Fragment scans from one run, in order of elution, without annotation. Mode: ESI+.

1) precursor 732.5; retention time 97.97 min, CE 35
257.0; 4.4 | 264.9; 4.1 | 301.0; 7.9 | 547.3; 6.2 | 715.2; 100.0

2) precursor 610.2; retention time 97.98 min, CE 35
221.0; 7.8 | 267.0; 30.1 | 268.0; 14.2 | 281.0; 10.1 | 282.1; 7.3 | 355.1; 100.0 | 356.0; 100.0 | 370.9; 4.6 | 372.0; 6.0 | 593.4; 5.9

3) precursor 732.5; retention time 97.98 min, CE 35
301.0; 6.4 | 309.0; 5.1 | 547.2; 7.5 | 715.2; 100.0 | 716.4; 24.8

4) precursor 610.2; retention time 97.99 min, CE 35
221.1; 5.6 | 267.0; 15.6 | 268.0; 6.5 | 269.1; 14.3 | 281.0; 11.2 | 283.1; 6.6 | 355.0; 63.7 | 356.1; 41.3 | 357.1; 100.0

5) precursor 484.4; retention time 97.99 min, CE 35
161.1; 8.3 | 193.4; 11.0 | 217.1; 9.3 | 295.1; 21.4 | 311.7; 11.3 | 343.4; 14.6 | 407.2; 25.8 | 408.5; 12.3 | 409.5; 10.4 | 440.4; 8.1 | 443.3; 9.4 | 466.5; 100.0 | 467.3; 18.5 | 468.0; 13.6

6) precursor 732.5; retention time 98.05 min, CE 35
301.0; 7.2 | 353.1; 4.6 | 547.2; 6.2 | 715.3; 100.0 | 716.2; 23.9

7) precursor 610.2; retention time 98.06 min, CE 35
221.1; 9.1 | 267.0; 18.9 | 268.1; 15.5 | 281.2; 11.8 | 282.1; 8.0 | 355.1; 93.1 | 356.0; 100.0 | 371.9; 5.3 | 577.9; 5.6 | 593.5; 4.5

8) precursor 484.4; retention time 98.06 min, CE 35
230.3; 11.1 | 273.3; 6.9 | 295.3; 64.5 | 297.4; 7.7 | 368.2; 8.5 | 394.6; 16.1 | 402.6; 7.1 | 435.4; 19.8 | 443.4; 9.8 | 453.3; 13.4 | 456.3; 9.0 | 466.7; 100.0 | 467.5; 10.2 | 484.5; 18.5

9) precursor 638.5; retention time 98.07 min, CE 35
275.1; 5.5 | 293.1; 12.4 | 295.2; 8.8 | 307.2; 9.2 | 331.1; 6.5 | 563.3; 6.1 | 570.9; 9.9 | 584.7; 5.8 | 585.5; 18.1 | 589.2; 23.6 | 603.2; 100.0 | 619.8; 13.0 | 620.7; 59.3 | 621.5; 10.4

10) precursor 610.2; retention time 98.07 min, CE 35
221.0; 4.6 | 267.0; 20.1 | 268.0; 8.0 | 269.0; 13.2 | 281.0; 8.2 | 282.0; 4.3 | 283.1; 6.8 | 355.0; 62.3 | 356.0; 44.1 | 357.0; 100.0 | 578.8; 5.9 | 594.6; 4.6

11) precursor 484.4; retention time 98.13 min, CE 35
295.3; 100.0 | 307.4; 8.4 | 337.1; 10.6 | 379.3; 7.7 | 380.4; 7.2 | 385.3; 8.4 | 396.8; 7.0 | 399.1; 8.6 | 434.4; 10.3 | 435.1; 8.5 | 453.5; 12.2 | 466.5; 97.6 | 467.2; 26.0 | 469.6; 6.8

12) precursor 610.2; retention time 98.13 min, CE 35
221.1; 6.6 | 267.0; 21.2 | 268.0; 14.6 | 281.0; 10.9 | 282.1; 6.7 | 355.0; 77.7 | 356.0; 100.0 | 370.8; 5.3 | 372.0; 4.9 | 593.7; 4.1

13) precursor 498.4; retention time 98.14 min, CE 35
277.3; 22.4 | 295.2; 100.0 | 466.9; 4.8

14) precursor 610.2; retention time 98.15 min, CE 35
221.1; 6.1 | 266.9; 21.4 | 268.0; 8.1 | 269.0; 14.9 | 281.1; 9.6 | 282.0; 5.8 | 283.1; 7.9 | 355.0; 76.7 | 356.0; 47.0 | 357.0; 100.0 | 371.9; 4.5 | 373.0; 6.2 | 593.5; 4.4

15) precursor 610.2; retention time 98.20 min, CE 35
221.1; 5.0 | 267.0; 20.6 | 281.1; 9.9 | 355.1; 100.0 | 371.0; 4.7

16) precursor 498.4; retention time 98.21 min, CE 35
277.1; 22.6 | 295.2; 100.0 | 466.8; 4.3

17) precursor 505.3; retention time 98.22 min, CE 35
175.0; 16.7 | 226.9; 26.8 | 259.1; 24.5 | 282.4; 21.1 | 310.9; 22.5 | 333.3; 37.4 | 335.6; 19.7 | 388.9; 29.3 | 425.3; 17.0 | 435.2; 17.6 | 461.4; 34.0 | 487.0; 59.7 | 487.6; 100.0 | 505.3; 17.4

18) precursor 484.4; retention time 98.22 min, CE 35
136.9; 19.1 | 144.0; 7.8 | 173.1; 10.9 | 277.1; 14.7 | 285.2; 8.1 | 295.6; 62.9 | 296.3; 10.2 | 331.7; 8.1 | 407.1; 8.4 | 439.2; 11.7 | 443.4; 21.3 | 457.5; 11.4 | 467.3; 100.0 | 468.3; 8.3

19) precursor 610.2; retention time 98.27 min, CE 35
221.1; 5.3 | 267.0; 20.1 | 281.1; 10.4 | 355.0; 100.0 | 370.9; 5.3

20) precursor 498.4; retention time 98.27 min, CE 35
277.2; 24.8 | 295.1; 100.0

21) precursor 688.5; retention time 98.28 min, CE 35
257.1; 4.4 | 265.0; 4.0 | 301.0; 6.5 | 309.0; 4.5 | 503.2; 7.1 | 627.3; 4.3 | 671.3; 100.0

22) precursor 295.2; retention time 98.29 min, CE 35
277.2; 100.0

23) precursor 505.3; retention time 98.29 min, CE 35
226.9; 19.8 | 297.1; 9.3 | 333.1; 20.3 | 335.3; 9.9 | 391.3; 14.1 | 417.7; 12.0 | 443.3; 47.0 | 460.8; 12.2 | 462.1; 45.9 | 463.2; 10.7 | 473.4; 8.9 | 486.5; 27.2 | 487.3; 100.0 | 488.8; 11.9

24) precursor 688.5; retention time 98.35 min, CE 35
257.0; 4.6 | 301.1; 8.0 | 503.3; 7.6 | 671.2; 100.0

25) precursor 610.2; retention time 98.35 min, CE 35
221.1; 5.9 | 266.9; 21.8 | 281.0; 10.3 | 355.0; 100.0 | 371.0; 4.8

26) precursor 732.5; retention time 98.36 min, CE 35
257.0; 5.1 | 300.9; 5.7 | 309.1; 5.4 | 547.2; 7.3 | 671.4; 4.0 | 714.6; 13.0 | 715.4; 100.0

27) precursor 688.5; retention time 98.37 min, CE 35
257.0; 4.2 | 301.0; 7.8 | 503.2; 6.9 | 671.2; 100.0 | 672.3; 28.4

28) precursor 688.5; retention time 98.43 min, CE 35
257.1; 4.0 | 301.0; 7.4 | 503.3; 6.1 | 671.2; 100.0

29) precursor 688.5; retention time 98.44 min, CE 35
300.9; 7.2 | 503.2; 7.0 | 671.3; 100.0 | 672.3; 26.8

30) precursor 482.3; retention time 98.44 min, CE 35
341.3; 100.0 | 421.0; 9.1 | 433.3; 4.4 | 464.1; 96.4 | 465.3; 9.5

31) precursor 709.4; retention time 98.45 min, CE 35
346.5; 13.9 | 371.4; 10.2 | 440.2; 7.7 | 519.6; 9.0 | 611.4; 8.0 | 642.4; 9.0 | 655.3; 8.7 | 662.8; 8.4 | 663.5; 100.0 | 664.6; 32.1 | 673.1; 40.4 | 677.1; 14.4 | 690.7; 25.9 | 691.4; 39.0

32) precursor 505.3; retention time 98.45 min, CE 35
227.0; 25.4 | 256.4; 12.6 | 283.2; 13.1 | 331.4; 13.9 | 333.2; 14.2 | 349.2; 13.9 | 373.2; 15.7 | 443.4; 12.2 | 451.1; 18.5 | 461.2; 34.6 | 462.3; 41.7 | 469.4; 12.8 | 487.3; 100.0 | 490.3; 11.8

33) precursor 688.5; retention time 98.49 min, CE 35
301.0; 7.2 | 309.0; 4.3 | 503.2; 7.1 | 627.2; 4.1 | 671.2; 100.0 | 672.3; 30.6

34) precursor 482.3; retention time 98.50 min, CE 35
283.3; 4.5 | 341.3; 90.0 | 421.1; 5.1 | 464.2; 100.0 | 465.4; 6.3

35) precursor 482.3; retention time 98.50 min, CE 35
277.2; 8.3 | 295.2; 100.0 | 297.4; 5.9 | 343.3; 18.1 | 368.2; 6.8 | 398.3; 5.1 | 399.3; 7.4 | 435.3; 12.4 | 442.2; 13.3 | 443.3; 9.7 | 449.2; 7.7 | 452.3; 6.6 | 466.2; 35.3 | 467.0; 53.7

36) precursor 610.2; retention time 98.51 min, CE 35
221.1; 7.2 | 267.0; 22.1 | 268.1; 14.9 | 281.0; 10.7 | 282.1; 7.8 | 355.1; 89.6 | 356.0; 100.0 | 371.0; 4.6 | 372.0; 5.1

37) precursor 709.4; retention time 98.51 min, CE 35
449.4; 11.9 | 477.3; 10.6 | 570.3; 11.7 | 584.7; 11.7 | 641.6; 16.1 | 645.7; 12.2 | 655.3; 12.1 | 659.2; 12.8 | 663.2; 100.0 | 664.4; 69.0 | 673.2; 15.8 | 690.5; 30.0 | 691.4; 42.0 | 692.7; 11.6

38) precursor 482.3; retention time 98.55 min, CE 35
341.4; 82.5 | 421.0; 4.7 | 433.2; 6.3 | 464.2; 100.0 | 465.1; 4.6

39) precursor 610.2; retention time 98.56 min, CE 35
221.1; 6.5 | 222.1; 4.5 | 267.0; 23.4 | 268.0; 16.5 | 281.1; 10.7 | 282.1; 8.2 | 355.0; 81.6 | 356.0; 100.0 | 370.9; 4.4 | 371.9; 5.2

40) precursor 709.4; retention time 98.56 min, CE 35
359.3; 6.0 | 397.1; 7.8 | 605.1; 9.9 | 606.9; 8.1 | 621.2; 7.4 | 635.1; 12.3 | 641.5; 11.8 | 655.7; 8.6 | 659.5; 7.3 | 663.4; 100.0 | 664.2; 16.9 | 689.8; 16.1 | 690.8; 23.5 | 691.5; 11.4

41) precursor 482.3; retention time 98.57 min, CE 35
227.1; 13.8 | 295.2; 23.0 | 304.3; 10.5 | 308.2; 11.2 | 310.2; 9.7 | 311.7; 10.3 | 312.4; 12.8 | 318.1; 10.5 | 343.3; 30.1 | 392.3; 19.5 | 435.4; 10.5 | 449.6; 10.0 | 466.2; 100.0 | 466.9; 43.4

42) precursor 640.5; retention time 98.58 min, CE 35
293.2; 75.2 | 333.3; 39.3 | 371.0; 35.4 | 389.3; 73.3 | 390.3; 25.3 | 587.2; 17.5 | 594.6; 24.0 | 604.7; 17.8 | 605.3; 57.3 | 611.5; 37.0 | 612.5; 19.8 | 621.5; 93.0 | 622.5; 100.0 | 623.4; 28.0

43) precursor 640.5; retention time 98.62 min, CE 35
293.2; 95.3 | 333.3; 43.3 | 335.4; 17.9 | 346.3; 25.5 | 371.3; 31.7 | 387.2; 21.3 | 389.2; 54.9 | 390.2; 27.2 | 406.9; 39.8 | 587.2; 29.2 | 605.2; 98.1 | 611.5; 26.4 | 621.4; 79.0 | 622.6; 100.0

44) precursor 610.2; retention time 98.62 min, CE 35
221.0; 5.8 | 267.0; 20.8 | 268.0; 13.7 | 281.0; 9.3 | 282.1; 6.6 | 355.0; 73.3 | 356.0; 100.0 | 371.9; 4.6

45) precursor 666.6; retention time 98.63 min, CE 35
275.2; 25.0 | 277.3; 41.2 | 291.3; 30.0 | 293.2; 89.1 | 295.2; 33.8 | 357.0; 30.3 | 585.3; 17.7 | 595.5; 26.0 | 599.3; 47.9 | 610.3; 41.9 | 617.4; 66.3 | 620.1; 17.4 | 648.4; 100.0 | 649.4; 73.4

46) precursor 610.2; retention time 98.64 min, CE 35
221.1; 5.1 | 267.0; 21.7 | 268.0; 7.6 | 269.1; 17.4 | 281.1; 8.2 | 282.2; 4.6 | 283.0; 4.9 | 355.0; 65.0 | 356.0; 47.8 | 357.0; 100.0 | 373.0; 5.7 | 578.8; 4.8 | 594.9; 4.9

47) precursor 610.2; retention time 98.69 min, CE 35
221.1; 5.4 | 267.0; 18.3 | 281.0; 9.8 | 355.0; 100.0 | 370.9; 5.1

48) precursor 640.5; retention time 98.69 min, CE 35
293.3; 100.0 | 333.5; 24.8 | 335.3; 17.2 | 371.4; 15.7 | 389.3; 80.2 | 390.3; 16.3 | 406.9; 35.9 | 587.3; 13.7 | 594.5; 23.3 | 605.3; 89.1 | 611.5; 17.9 | 612.5; 12.6 | 621.5; 65.0 | 622.6; 89.9

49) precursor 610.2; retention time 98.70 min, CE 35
221.0; 6.7 | 267.0; 20.7 | 268.0; 10.1 | 269.0; 15.2 | 281.0; 10.4 | 282.0; 5.3 | 283.0; 6.1 | 355.0; 70.2 | 356.0; 53.4 | 357.0; 100.0 | 370.9; 4.4 | 372.9; 5.6 | 578.9; 4.8

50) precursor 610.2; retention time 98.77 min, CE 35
221.0; 4.9 | 266.9; 20.4 | 281.1; 9.4 | 355.0; 100.0 | 370.9; 4.2

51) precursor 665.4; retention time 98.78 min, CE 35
356.8; 25.3 | 551.6; 13.0 | 552.2; 29.3 | 581.6; 12.8 | 594.8; 31.5 | 607.4; 15.1 | 608.3; 100.0 | 609.2; 40.2 | 619.2; 13.0 | 628.5; 12.1 | 629.3; 13.3 | 633.4; 14.1 | 646.4; 61.6 | 647.4; 64.3

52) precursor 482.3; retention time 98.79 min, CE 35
341.3; 26.0 | 342.4; 100.0 | 421.8; 11.0 | 434.4; 4.2 | 451.3; 7.2 | 464.6; 55.4 | 465.3; 97.9

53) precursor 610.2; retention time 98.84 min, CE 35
221.1; 5.0 | 267.0; 20.2 | 281.1; 10.0 | 355.0; 100.0

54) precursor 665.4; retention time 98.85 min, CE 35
293.2; 31.8 | 355.2; 23.7 | 357.0; 18.3 | 551.3; 18.3 | 552.2; 33.7 | 608.4; 100.0 | 609.3; 22.1 | 615.3; 15.2 | 616.3; 15.7 | 629.5; 21.2 | 633.5; 16.9 | 646.6; 41.8 | 647.5; 69.6 | 648.5; 20.2

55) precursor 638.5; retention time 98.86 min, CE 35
293.3; 16.1 | 295.4; 20.5 | 311.4; 14.3 | 487.4; 14.5 | 570.0; 13.0 | 571.4; 23.8 | 578.2; 12.7 | 585.5; 26.5 | 588.9; 15.5 | 589.5; 31.7 | 603.4; 100.0 | 607.2; 24.2 | 620.0; 61.0 | 621.1; 62.3

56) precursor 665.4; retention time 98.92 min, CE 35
291.1; 19.2 | 293.2; 18.0 | 294.4; 21.6 | 309.3; 11.4 | 357.1; 21.9 | 552.5; 16.0 | 591.2; 16.0 | 594.5; 11.6 | 598.2; 13.4 | 608.2; 100.0 | 609.4; 26.0 | 633.4; 15.5 | 646.7; 77.5 | 647.6; 27.2

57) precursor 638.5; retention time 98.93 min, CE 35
293.1; 45.2 | 295.3; 36.1 | 449.1; 20.8 | 564.1; 13.1 | 571.4; 35.7 | 577.2; 23.0 | 578.4; 18.7 | 585.6; 22.3 | 588.6; 13.9 | 589.4; 49.9 | 603.4; 100.0 | 619.4; 26.9 | 620.5; 83.9 | 621.3; 34.2

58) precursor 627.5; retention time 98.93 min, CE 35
221.0; 6.3 | 257.0; 11.6 | 265.0; 9.8 | 301.1; 20.2 | 309.2; 8.8 | 317.2; 6.6 | 333.2; 7.9 | 335.2; 8.4 | 374.2; 6.1 | 459.3; 29.0 | 539.3; 8.1 | 583.3; 13.7 | 591.3; 6.4 | 609.4; 100.0

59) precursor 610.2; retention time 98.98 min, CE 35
221.0; 7.6 | 267.0; 23.8 | 268.0; 15.9 | 281.0; 15.3 | 282.0; 7.4 | 355.0; 90.9 | 356.0; 100.0 | 370.9; 5.0 | 372.0; 6.0

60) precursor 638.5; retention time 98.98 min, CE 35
293.1; 62.5 | 295.3; 22.5 | 331.4; 15.0 | 386.1; 10.9 | 391.3; 9.5 | 571.5; 57.3 | 576.9; 12.5 | 585.5; 35.5 | 589.4; 55.3 | 602.8; 33.3 | 603.5; 100.0 | 607.4; 10.8 | 620.3; 61.8 | 621.2; 14.3

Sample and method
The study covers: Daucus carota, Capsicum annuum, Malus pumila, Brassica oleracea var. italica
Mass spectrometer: LTQ-FT (Thermo Fisher Scientific)
Sample: organism: Solanum melongena; tissue: fruit; isolate: KDRI2022_SE62_KP006
Project: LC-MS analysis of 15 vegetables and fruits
